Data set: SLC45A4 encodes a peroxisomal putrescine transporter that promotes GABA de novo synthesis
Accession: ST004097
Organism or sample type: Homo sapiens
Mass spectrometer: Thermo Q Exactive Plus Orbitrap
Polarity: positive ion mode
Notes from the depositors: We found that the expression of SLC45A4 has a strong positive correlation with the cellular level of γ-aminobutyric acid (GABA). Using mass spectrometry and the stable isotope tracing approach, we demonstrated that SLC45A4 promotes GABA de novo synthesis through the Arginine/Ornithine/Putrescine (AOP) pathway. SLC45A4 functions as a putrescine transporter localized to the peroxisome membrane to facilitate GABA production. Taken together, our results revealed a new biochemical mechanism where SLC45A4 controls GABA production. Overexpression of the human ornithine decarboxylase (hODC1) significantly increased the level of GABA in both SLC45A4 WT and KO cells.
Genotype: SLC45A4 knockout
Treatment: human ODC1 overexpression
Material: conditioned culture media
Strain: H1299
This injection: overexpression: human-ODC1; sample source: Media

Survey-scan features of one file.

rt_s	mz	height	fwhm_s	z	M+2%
945	98.061	6.3e4	172	-	-
945	184.097	5.3e4	76	-	-
945	75.101	5.3e4	52	-	-
945	234.170	1.4e5	43	-	-
945	145.097	7.6e4	173	-	-
945	173.092	4.7e4	2	-	-
946	116.046	2.0e5	36	-	-
946	138.055	1.0e5	178	-	-
946	162.076	2.1e5	82	-	-
946	262.907	1.1e5	42	-	-
946	199.046	7.1e4	91	-	-
946	175.119	6.8e4	62	-	-
946	203.053	5.4e4	15	-	-
946	222.149	4.6e4	5	-	-
947	117.066	6.4e4	363	-	-
947	158.922	6.0e4	131	-	-
947	298.186	1.2e5	384	-	-
947	146.093	6.2e4	37	-	-
947	266.160	5.5e4	14	-	-
947	86.061	1.7e5	146	-	-
947	219.123	1.1e5	185	-	-
947	164.092	9.4e4	140	-	-
947	189.124	5.3e4	24	-	-
947	161.092	5.2e4	12	-	-
947	350.218	4.9e4	11	-	-
947	201.037	4.5e4	5	-	-
947	213.160	4.4e4	16	-	-
948	305.159	1.5e5	147	-	-
948	146.081	1.3e5	125	-	-
948	280.175	6.2e4	153	-	-
948	158.056	6.2e4	31	-	-
948	245.100	4.7e4	4	-	-
948	228.150	4.6e4	2	-	-
948	241.148	4.6e4	5	-	-
948	175.108	9.0e4	122	-	-
948	284.186	5.0e4	2	-	-
948	184.889	4.4e4	4	-	-
948	249.073	1.1e5	69	-	-
948	143.057	1.1e5	77	-	-
948	218.139	6.0e4	103	-	-
948	183.113	5.0e4	13	-	-
948	296.171	4.9e4	3	-	-
948	213.124	4.5e4	2	-	-
949	113.035	9.9e4	95	-	-
949	178.108	8.4e4	349	-	-
949	240.925	6.3e4	43	-	-
949	90.056	2.0e5	111	-	-
949	227.089	6.5e4	89	-	-
949	113.054	4.7e4	5	-	-
950	147.077	1.6e5	68	-	-
950	145.061	7.7e4	78	-	-
950	407.263	4.9e4	5	-	-
950	226.165	4.6e4	4	-	-
950	143.082	5.2e4	14	-	-
950	197.128	5.4e4	17	-	-
951	130.050	1.1e5	86	-	-
951	202.144	9.6e4	160	-	-
951	180.087	7.8e4	83	-	-
951	142.087	5.7e4	143	-	-
951	176.092	5.3e4	70	-	-
951	135.102	4.4e4	6	-	-
951	132.066	7.2e4	104	-	-
951	266.124	5.4e4	58	-	-
951	117.030	5.3e4	40	-	-
951	236.150	4.6e4	26	-	-
951	114.055	4.5e4	7	-	-
951	141.041	1.6e5	24	-	-
951	132.077	9.3e4	137	-	-
951	365.106	6.0e4	9	-	-
951	261.131	5.3e4	6	-	-
951	392.265	5.2e4	18	-	-
952	120.066	1.1e5	75	-	-
952	110.072	5.7e4	56	-	-
952	192.123	1.0e5	338	-	-
952	147.065	6.1e4	142	-	-
952	154.086	5.6e4	73	-	-
952	437.793	5.4e4	9	-	-
952	327.201	5.2e4	42	-	-
953	228.123	1.0e5	79	-	-
953	210.098	9.4e4	147	-	-
953	159.077	7.0e4	74	-	-
953	222.063	1.1e5	46	-	-
953	230.175	7.7e4	156	-	-
953	185.118	7.1e4	145	-	-
953	204.123	6.8e4	123	-	-
953	250.058	6.1e4	58	-	-
953	158.081	5.8e4	111	-	-
953	429.275	5.7e4	24	-	-
953	133.061	5.0e4	6	-	-
953	241.148	4.8e4	7	-	-
953	237.164	4.9e4	12	-	-
953	278.212	4.8e4	31	-	-
954	433.284	4.7e4	7	-	-
954	200.989	4.5e4	3	-	-
955	76.076	5.4e4	37	-	-
955	228.144	1.3e5	204	-	-
955	176.103	9.6e4	36	-	-
956	724.470	5.3e4	22	-	-
956	503.330	5.1e4	16	-	-
957	219.134	2.2e5	566	-	-
957	267.181	1.3e5	219	-	-
957	201.124	5.3e4	80	-	-
957	89.055	6.5e4	139	-	-
957	141.091	4.8e4	20	-	-
958	255.207	4.8e4	19	-	-
958	139.076	5.1e4	3	-	-
958	183.102	1.2e5	156	-	-
958	84.045	6.0e4	52	-	-
958	187.144	4.9e4	15	-	-
959	89.072	1.5e5	627	-	-
959	284.186	5.0e4	4	-	-
959	139.087	4.9e4	12	-	-
959	181.134	4.9e4	14	-	-
959	415.780	4.7e4	7	-	-
959	200.989	4.6e4	3	-	-
959	322.186	1.7e5	138	-	-
959	592.391	1.1e5	300	-	-
959	123.085	8.7e4	123	-	-
959	344.207	7.3e4	90	-	-
959	147.113	5.0e4	8	-	-
959	395.239	4.5e4	5	-	-
959	266.160	4.5e4	23	-	-
960	300.892	8.1e4	77	-	-
960	150.076	6.8e4	150	-	-
960	168.066	4.7e4	12	-	-
960	228.150	6.1e4	103	-	-
960	407.263	4.4e4	5	-	-
960	343.647	4.7e4	3	-	-
960	448.277	4.7e4	10	-	-
961	106.050	6.8e4	65	-	-
961	237.164	5.2e4	3	-	-
961	199.999	4.8e4	16	-	-
962	209.139	5.0e4	29	-	-
962	190.108	4.5e4	4	-	-
963	88.040	9.4e4	153	-	-
963	170.137	5.4e4	20	-	-
963	222.149	4.8e4	31	-	-
963	194.103	1.8e5	159	-	-
963	211.097	8.2e4	23	-	-
963	389.258	8.1e4	180	-	-
963	415.780	5.7e4	5	-	-
963	473.302	4.6e4	3	-	-
964	131.045	1.6e5	89	-	-
964	185.129	7.7e4	421	-	-
964	97.065	6.8e4	149	-	-
964	189.124	4.7e4	8	-	-
964	139.076	4.6e4	5	-	-
964	446.260	4.8e4	16	-	-
965	194.139	4.5e4	2	-	-
965	173.067	4.7e4	3	-	-
965	179.118	4.5e4	20	-	-
966	193.119	6.5e4	134	-	-
966	261.131	5.3e4	6	-	-
966	288.254	4.4e4	3	-	-
966	211.097	8.6e4	5	-	-
966	238.092	4.5e4	17	-	-
966	284.186	4.4e4	8	-	-
966	180.160	4.4e4	5	-	-
967	393.767	4.5e4	3	-	-
967	392.265	4.5e4	2	-	-
967	148.061	6.1e4	69	-	-
967	328.233	4.5e4	2	-	-
967	85.040	9.0e4	113	-	-
967	182.082	5.5e4	55	-	-
967	184.889	4.6e4	24	-	-
967	186.149	4.5e4	7	-	-
968	227.128	7.5e4	139	-	-
968	216.160	5.3e4	64	-	-
968	296.171	4.5e4	5	-	-
968	233.079	4.4e4	6	-	-
968	433.284	6.5e4	24	-	-
968	606.370	5.0e4	15	-	-
968	216.123	5.0e4	35	-	-
968	143.082	4.9e4	29	-	-
968	214.180	4.4e4	11	-	-
968	395.240	4.4e4	7	-	-
969	451.289	5.6e4	30	-	-
970	407.263	4.8e4	13	-	-
970	222.170	4.5e4	8	-	-
970	147.113	4.5e4	3	-	-
970	210.930	4.5e4	5	-	-
970	258.170	4.4e4	2	-	-
970	724.470	5.0e4	13	-	-
970	128.107	4.6e4	7	-	-
971	211.096	7.3e4	3	-	-
971	219.110	5.5e4	24	-	-
971	272.259	4.4e4	9	-	-
971	168.066	5.3e4	13	-	-
971	163.112	1.0e5	198	-	-
971	128.071	9.3e4	157	-	-
971	114.055	4.5e4	10	-	-
972	210.113	8.3e4	154	-	-
973	103.051	6.9e4	132	-	-
973	240.108	5.3e4	14	-	-
974	172.097	9.4e4	165	-	-
974	156.102	8.3e4	199	-	-
974	237.134	7.2e4	163	-	-
974	392.265	4.8e4	9	-	-
974	429.276	4.7e4	8	-	-
974	393.265	1.1e5	163	-	-
974	226.165	4.6e4	14	-	-
975	184.134	7.3e4	401	-	-
975	111.067	4.7e4	2	-	-
975	173.081	4.5e4	2	-	-
975	252.189	4.5e4	10	-	-
975	200.989	4.4e4	2	-	-
976	107.071	1.1e5	180	-	-
976	198.113	6.1e4	299	-	-
976	206.103	4.5e4	5	-	-
976	131.082	4.7e4	23	-	-
976	237.164	5.2e4	6	-	-
977	281.159	4.9e4	23	-	-
977	205.143	6.1e4	269	-	-
977	276.196	5.9e4	79	-	-
977	211.097	8.9e4	7	-	-
977	217.118	6.2e4	136	-	-
978	112.113	4.4e4	3	-	-
978	183.113	4.6e4	8	-	-
978	139.087	4.5e4	16	-	-
978	169.086	7.8e4	148	-	-
978	173.081	4.8e4	4	-	-
979	246.170	5.0e4	82	-	-
979	240.108	4.5e4	11	-	-
979	437.793	4.6e4	7	-	-
980	135.102	5.3e4	56	-	-
980	101.035	9.0e4	132	-	-
981	211.096	7.3e4	2	-	-
981	162.113	4.5e4	7	-	-
981	448.276	5.0e4	9	-	-
981	206.103	4.5e4	4	-	-
982	288.254	4.5e4	17	-	-
982	147.113	4.5e4	17	-	-
982	158.056	4.4e4	9	-	-
983	200.989	4.4e4	20	-	-
983	606.370	4.8e4	6	-	-
984	313.257	1.6e5	166	-	-
984	112.113	4.8e4	5	-	-
984	255.207	4.5e4	12	-	-
984	395.239	4.5e4	1	-	-
984	123.117	4.9e4	9	-	-
985	241.148	5.1e4	4	-	-
985	119.082	5.1e4	26	-	-
985	207.159	4.9e4	28	-	-
985	198.186	4.6e4	17	-	-
985	326.196	4.5e4	11	-	-
985	166.087	1.3e5	650	-	-
985	171.102	7.6e4	136	-	-
985	211.133	5.9e4	67	-	-
985	429.275	5.7e4	11	-	-
985	214.180	4.8e4	7	-	-
985	301.205	1.3e5	322	-	-
985	220.118	6.7e4	212	-	-
985	415.780	5.2e4	9	-	-
985	446.260	4.7e4	8	-	-
986	196.097	9.2e4	161	-	-
986	212.129	5.4e4	154	-	-
986	407.262	4.6e4	4	-	-
986	168.066	4.5e4	8	-	-
987	262.165	6.5e4	154	-	-
987	142.939	4.4e4	3	-	-
987	114.055	4.4e4	6	-	-
988	180.160	5.0e4	20	-	-
988	183.113	4.4e4	10	-	-
988	98.072	4.5e4	25	-	-
989	476.307	1.5e5	377	-	-
989	168.102	9.3e4	538	-	-
989	267.144	5.6e4	80	-	-
989	433.284	5.2e4	23	-	-
989	239.164	5.0e4	32	-	-
989	284.185	4.9e4	5	-	-
989	407.262	4.8e4	6	-	-
989	395.239	4.6e4	8	-	-
989	205.107	4.4e4	2	-	-
990	181.123	4.6e4	10	-	-
990	222.170	4.5e4	5	-	-
990	126.055	4.4e4	2	-	-
990	280.163	1.9e5	264	-	-
990	278.212	5.0e4	49	-	-
990	272.259	4.8e4	10	-	-
990	173.080	4.4e4	2	-	-
991	112.076	6.8e4	161	-	-
991	211.097	9.0e4	11	-	-
991	226.165	4.9e4	16	-	-
991	238.092	4.7e4	6	-	-
991	186.953	8.3e4	167	-	-
991	173.080	4.5e4	16	-	-
992	328.145	7.6e4	136	-	-
992	265.177	5.1e4	13	-	-
992	241.148	5.0e4	7	-	-
992	341.252	6.6e4	150	-	-
992	392.265	5.4e4	14	-	-
992	448.276	4.4e4	5	-	-
993	302.269	6.4e4	96	-	-
994	211.096	8.7e4	1	-	-
994	160.062	5.5e4	69	-	-
994	503.330	5.9e4	19	-	-
994	261.131	4.9e4	25	-	-
994	98.072	4.6e4	4	-	-
994	234.134	2.0e5	165	-	-
994	209.129	9.4e4	273	-	-
994	179.128	5.9e4	112	-	-
994	197.128	4.8e4	44	-	-
994	120.102	4.7e4	6	-	-
995	271.079	1.7e5	134	-	-
995	211.097	7.8e4	4	-	-
995	437.793	4.9e4	26	-	-
995	240.108	4.7e4	10	-	-
995	240.925	4.5e4	4	-	-
995	175.119	5.0e4	33	-	-
996	256.264	4.9e4	35	-	-
996	284.186	4.9e4	8	-	-
996	266.160	4.5e4	20	-	-
996	219.110	4.4e4	10	-	-
997	111.081	8.4e4	138	-	-
997	167.107	7.1e4	156	-	-
997	214.180	4.5e4	6	-	-
997	267.121	7.1e4	151	-	-
997	216.123	5.1e4	19	-	-
997	255.207	4.6e4	20	-	-
997	168.066	4.6e4	5	-	-
998	252.189	5.3e4	18	-	-
998	206.129	4.9e4	16	-	-
998	237.164	4.8e4	13	-	-
998	327.201	4.7e4	11	-	-
998	191.092	4.6e4	5	-	-
998	170.118	2.0e5	432	-	-
999	150.092	4.6e4	5	-	-
1000	131.086	1.2e5	195	-	-
1000	143.082	5.6e4	20	-	-
1000	183.113	4.8e4	11	-	-
1000	186.113	1.1e5	194	-	-
1000	112.040	5.5e4	12	-	-
1000	281.159	5.1e4	15	-	-
1000	195.138	4.6e4	3	-	-
1000	180.982	4.4e4	22	-	-
1001	169.002	5.5e4	61	-	-
1001	197.128	4.8e4	36	-	-
1001	199.999	4.6e4	6	-	-
1001	240.108	4.5e4	8	-	-
1001	211.096	8.6e4	6	-	-
1001	446.260	4.4e4	7	-	-
1002	142.939	4.7e4	20	-	-
1002	100.088	5.5e4	77	-	-
1002	186.149	5.1e4	19	-	-
1002	120.102	4.6e4	10	-	-
1003	123.056	2.2e5	186	-	-
1003	131.071	2.0e5	199	-	-
1003	172.133	9.5e4	172	-	-
1003	198.186	6.0e4	17	-	-
1003	222.149	5.7e4	26	-	-
1003	196.133	5.3e4	33	-	-
1003	288.254	4.8e4	6	-	-
1003	162.113	4.6e4	14	-	-
1003	222.170	4.5e4	4	-	-
1003	110.072	4.4e4	2	-	-
1003	96.045	1.2e5	724	-	-
1003	228.160	4.4e4	11	-	-
1004	211.096	7.6e4	2	-	-
1004	226.165	4.7e4	4	-	-
1004	429.275	6.5e4	10	-	-
1004	256.264	4.9e4	20	-	-
1004	216.123	4.6e4	10	-	-
1004	240.885	4.5e4	3	-	-
1005	202.108	4.8e4	21	-	-
1005	195.138	4.4e4	4	-	-
1006	606.370	6.2e4	19	-	-
1006	203.053	5.4e4	59	-	-
1006	180.160	4.7e4	17	-	-
1006	109.102	5.1e4	75	-	-
1007	169.127	1.1e5	407	-	-
1007	211.096	7.6e4	5	-	-
1007	171.113	5.0e4	5	-	-
1007	187.144	4.5e4	23	-	-
1007	252.189	4.5e4	2	-	-
1007	244.191	1.8e5	171	-	-
1007	351.178	5.5e4	89	-	-
1007	326.196	4.8e4	3	-	-
1007	223.154	1.5e5	242	-	-
1007	680.443	7.7e4	175	-	-
1007	168.066	4.4e4	10	-	-
1008	97.040	1.6e5	340	-	-
1008	242.175	1.2e5	166	-	-
1008	225.110	5.0e4	58	-	-
1008	183.113	4.8e4	7	-	-
1008	214.180	4.8e4	16	-	-
1008	143.118	4.4e4	3	-	-
1009	84.045	4.7e4	26	-	-
1009	146.981	2.5e5	98	-	-
1009	110.072	5.0e4	14	-	-
1009	149.081	1.1e5	163	-	-
1009	98.072	4.6e4	17	-	-
1010	241.105	5.5e4	110	-	-
1010	162.113	5.0e4	15	-	-
1010	407.263	4.6e4	5	-	-
1011	226.180	1.9e5	318	-	-
1011	360.223	1.6e5	161	-	-
1011	345.232	1.1e5	353	-	-
1011	404.250	9.7e4	167	-	-
1011	211.096	7.9e4	2	-	-
1011	155.107	6.9e4	148	-	-
